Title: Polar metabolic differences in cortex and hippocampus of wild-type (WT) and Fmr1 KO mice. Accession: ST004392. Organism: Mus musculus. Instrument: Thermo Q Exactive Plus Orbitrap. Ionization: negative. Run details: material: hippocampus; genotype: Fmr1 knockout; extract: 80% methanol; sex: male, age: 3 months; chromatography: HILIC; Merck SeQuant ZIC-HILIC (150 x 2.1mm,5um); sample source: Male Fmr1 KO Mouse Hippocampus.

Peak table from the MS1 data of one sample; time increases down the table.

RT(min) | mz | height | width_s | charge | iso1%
2.41 | 150.001 | 5.3e4 | 16 | - | -
2.41 | 103.058 | 3.4e4 | 49 | - | -
2.43 | 171.011 | 6.7e4 | 25 | - | -
2.43 | 192.066 | 3.1e4 | 7 | - | -
2.46 | 138.019 | 1.2e5 | 23 | - | -
2.46 | 135.009 | 8.6e4 | 25 | - | -
2.46 | 74.989 | 3.7e4 | 48 | - | -
2.48 | 819.385 | 3.4e4 | 6 | - | -
2.48 | 197.968 | 3.2e4 | 13 | - | -
2.48 | 150.055 | 3.1e4 | 23 | - | -
2.48 | 182.029 | 3.0e4 | 10 | - | -
2.51 | 159.067 | 2.8e5 | 23 | - | -
2.51 | 108.055 | 1.1e5 | 13 | - | -
2.51 | 99.019 | 1.0e5 | 6 | - | -
2.51 | 200.093 | 9.0e4 | 17 | - | -
2.51 | 156.056 | 8.8e4 | 16 | - | -
2.51 | 225.089 | 8.4e4 | 3 | - | -
2.51 | 228.089 | 6.6e4 | 3 | - | -
2.51 | 164.082 | 6.0e4 | 4 | - | -
2.51 | 928.471 | 5.2e4 | 35 | 1 | 75
2.51 | 139.050 | 4.8e4 | 16 | - | -
2.51 | 239.105 | 4.7e4 | 3 | - | -
2.51 | 223.073 | 4.3e4 | 4 | - | -
2.51 | 224.094 | 4.0e4 | 4 | - | -
2.51 | 211.061 | 3.2e4 | 12 | - | -
2.51 | 282.111 | 3.2e4 | 4 | - | -
2.51 | 240.089 | 3.0e4 | 4 | - | -
2.55 | 200.002 | 4.6e4 | 20 | - | -
2.58 | 165.978 | 1.4e5 | 16 | - | -
2.58 | 928.974 | 5.8e4 | 35 | - | -
2.58 | 237.089 | 5.2e4 | 4 | - | -
2.58 | 151.039 | 5.0e4 | 26 | - | -
2.58 | 124.039 | 3.7e4 | 32 | - | -
2.58 | 199.133 | 3.2e4 | 17 | - | -
2.58 | 255.100 | 3.1e4 | 12 | - | -
2.65 | 212.094 | 5.5e4 | 9 | - | -
2.65 | 181.991 | 4.3e4 | 16 | - | -
2.65 | 200.057 | 3.7e4 | 9 | - | -
2.70 | 101.059 | 1.7e5 | 31 | - | -
2.70 | 185.154 | 7.1e4 | 382 | - | -
